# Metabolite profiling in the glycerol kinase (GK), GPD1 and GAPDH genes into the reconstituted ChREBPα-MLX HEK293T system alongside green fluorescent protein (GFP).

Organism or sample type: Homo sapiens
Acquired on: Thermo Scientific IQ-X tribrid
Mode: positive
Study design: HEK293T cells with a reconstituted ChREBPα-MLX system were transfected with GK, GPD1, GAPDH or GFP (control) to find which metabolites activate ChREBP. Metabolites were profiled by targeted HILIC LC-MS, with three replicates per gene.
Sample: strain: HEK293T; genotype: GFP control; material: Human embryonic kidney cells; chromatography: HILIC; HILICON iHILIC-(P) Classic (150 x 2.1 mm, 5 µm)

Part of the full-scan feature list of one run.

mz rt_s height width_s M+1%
654.831 898 2.9e5 14 8
212.936 898 2.8e5 17 -
380.901 898 2.5e5 15 -
548.866 898 2.0e5 15 -
526.884 898 1.9e5 17 9
716.831 898 1.6e5 14 -
104.992 898 1.5e5 20 -
168.953 898 9.6e4 17 -
760.795 898 8.5e4 14 -
356.914 898 8.0e4 15 -
340.907 898 5.0e4 14 -
861.782 898 4.8e4 6 -
462.879 898 4.2e4 14 -
665.822 898 4.2e4 12 -
749.804 898 3.7e4 11 -
852.764 898 3.4e4 6 -
106.972 900 1.3e5 21 -
316.922 900 1.2e5 18 -
234.932 900 1.2e5 17 -
168.955 900 1.1e5 18 -
274.928 900 8.7e4 15 -
234.929 900 8.7e4 14 -
87.977 900 5.9e4 20 -
841.773 900 4.9e4 6 -
830.781 900 4.5e4 6 -
914.765 900 4.2e4 7 -
358.919 900 4.2e4 17 -
788.791 900 4.1e4 7 -
872.772 900 4.1e4 9 -
234.900 900 4.0e4 14 -
925.755 900 3.9e4 6 -
903.773 900 3.9e4 9 -
894.755 900 3.8e4 9 -
883.765 900 3.7e4 9 -
956.755 900 3.7e4 9 -
819.791 900 3.6e4 6 -
945.764 900 3.5e4 7 -
168.935 900 3.4e4 14 -
674.750 901 3.3e5 10 6
780.715 901 1.7e5 7 -
798.751 901 1.4e5 9 -
842.714 901 1.2e5 9 -
758.732 901 1.1e5 9 -
714.741 901 8.3e4 10 -
922.751 901 8.3e4 9 -
970.662 901 7.4e4 10 -
732.805 901 6.6e4 10 -
944.733 901 6.3e4 7 -
900.769 901 5.7e4 7 -
948.680 901 5.6e4 10 -
864.698 901 5.4e4 10 -
157.084 901 5.3e4 20 -
776.769 901 5.0e4 9 -
926.697 901 4.7e4 9 -
984.751 901 4.4e4 7 -
136.048 901 3.6e4 20 -
128.958 903 4.1e5 18 -
608.778 903 3.9e5 9 -
546.804 903 2.8e5 9 -
652.768 903 2.8e5 10 8
630.786 903 2.5e5 9 8
714.769 903 1.9e5 9 -
128.961 903 1.9e5 18 -
608.805 903 1.8e5 9 -
128.949 903 1.8e5 15 -
692.786 903 1.6e5 9 -
736.751 903 1.6e5 9 -
670.805 903 1.4e5 9 -
586.822 903 1.4e5 10 -
820.733 903 1.4e5 9 -
648.823 903 9.0e4 10 -
168.940 903 8.6e4 17 -
128.962 903 8.3e4 17 -
838.769 903 7.4e4 9 -
754.787 903 5.5e4 10 -
966.715 903 5.3e4 7 -
816.787 903 5.0e4 7 -
986.636 903 4.9e4 7 -
610.777 903 4.9e4 10 -
964.655 903 4.2e4 10 -
960.708 903 4.2e4 6 -
860.751 903 3.9e4 6 -
418.857 904 3.9e5 12 -
440.839 904 3.7e5 10 5
524.822 904 2.4e5 10 -
330.878 904 2.4e5 10 -
624.752 904 2.2e5 9 -
690.724 904 2.1e5 9 -
502.839 904 2.1e5 10 -
436.842 904 1.9e5 9 -
480.858 904 1.6e5 10 -
708.760 904 1.2e5 7 -
730.743 904 1.2e5 9 -
144.921 904 1.2e5 12 -
542.858 904 1.1e5 10 -
752.725 904 1.1e5 9 -
796.689 904 1.1e5 9 -
564.840 904 9.2e4 9 -
836.707 904 9.2e4 9 -
814.725 904 9.0e4 9 -
